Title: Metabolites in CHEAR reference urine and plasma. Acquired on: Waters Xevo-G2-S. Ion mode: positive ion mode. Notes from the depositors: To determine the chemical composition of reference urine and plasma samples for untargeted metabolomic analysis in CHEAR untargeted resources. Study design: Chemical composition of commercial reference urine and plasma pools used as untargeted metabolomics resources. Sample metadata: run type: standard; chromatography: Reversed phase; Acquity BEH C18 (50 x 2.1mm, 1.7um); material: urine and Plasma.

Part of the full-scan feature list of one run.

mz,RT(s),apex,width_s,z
311.082,104,3.7e2,8,-
380.208,104,2.5e2,9,-
378.354,104,1.3e2,9,-
448.364,105,6.9e2,15,-
171.189,105,4.1e2,8,-
300.205,105,3.9e2,5,-
154.121,105,3.9e2,7,-
230.256,105,3.5e2,7,-
566.556,105,2.6e2,10,-
590.435,105,1.3e2,7,-
168.137,106,4.6e2,8,-
293.118,106,4.3e2,8,-
399.268,106,3.1e2,16,-
185.112,106,2.2e2,12,-
196.172,106,2.2e2,12,-
308.220,106,2.0e2,13,-
328.261,106,1.7e2,8,-
136.112,106,1.5e2,9,-
191.141,107,4.4e2,8,-
136.059,107,3.1e2,10,-
634.450,107,2.8e2,10,-
495.799,107,2.8e2,9,-
449.355,107,2.5e2,8,-
228.204,107,2.3e2,6,-
182.156,107,1.9e2,6,-
123.095,107,1.3e2,9,-
328.217,108,5.0e2,12,-
293.112,108,4.7e2,9,-
165.127,108,3.0e2,6,-
91.052,108,2.5e2,12,-
114.091,108,1.7e2,10,-
88.074,108,1.6e2,10,-
520.338,109,3.1e2,8,-
385.344,109,3.1e2,11,-
196.168,109,2.6e2,19,-
133.994,109,2.3e2,5,-
252.074,109,2.3e2,10,-
328.201,109,2.1e2,10,-
221.021,109,1.7e2,7,-
494.406,109,1.7e2,7,-
118.066,109,1.5e2,16,-
183.960,109,1.5e2,8,-
384.358,110,7.2e2,7,-
327.203,110,7.1e2,12,-
372.260,110,6.8e2,14,-
300.197,110,5.0e2,12,-
130.165,110,4.8e2,9,-
523.853,110,4.5e2,7,1
416.263,110,3.8e2,9,-
207.155,110,3.7e2,28,-
207.173,110,3.4e2,19,-
140.104,110,3.3e2,17,-
449.373,110,2.4e2,11,-
551.519,110,2.1e2,11,-
349.178,110,2.0e2,7,-
638.654,111,7.1e2,24,-
416.284,111,5.2e2,16,-
118.090,111,5.0e2,13,-
124.092,111,4.0e2,8,-
158.157,111,2.9e2,14,-
457.466,111,2.8e2,20,-
134.071,111,2.4e2,13,-
182.990,111,2.2e2,7,-
590.426,111,1.7e2,11,-
464.372,111,1.2e2,11,-
736.554,112,7.2e2,21,-
147.982,112,4.0e2,8,-
429.429,112,3.5e2,6,-
224.125,112,3.4e2,16,-
167.154,112,3.4e2,7,-
432.304,112,3.2e2,11,-
565.587,114,7.7e2,10,-
235.133,114,6.2e2,9,-
352.183,114,4.1e2,4,-
293.108,114,3.7e2,9,-
166.095,114,3.7e2,9,-
610.660,114,3.6e2,10,-
354.289,114,3.3e2,16,-
286.922,114,3.2e2,8,-
266.942,114,3.2e2,6,-
147.931,114,2.5e2,5,-
98.097,114,2.5e2,16,-
298.187,114,2.5e2,8,-
182.151,114,2.2e2,4,-
421.342,114,1.8e2,13,-
472.336,115,7.1e2,12,-
199.177,115,5.4e2,12,-
430.404,115,5.4e2,17,-
107.057,115,5.2e2,10,-
252.078,115,5.0e2,9,-
116.106,115,4.8e2,11,-
428.328,115,4.4e2,4,-
123.090,115,4.0e2,7,-
556.262,115,3.9e2,11,-
520.328,115,3.6e2,9,-
154.126,115,3.4e2,8,-
473.349,115,1.9e2,18,-
230.249,116,7.5e2,12,-
399.260,116,4.9e2,9,-
566.571,116,4.5e2,6,-
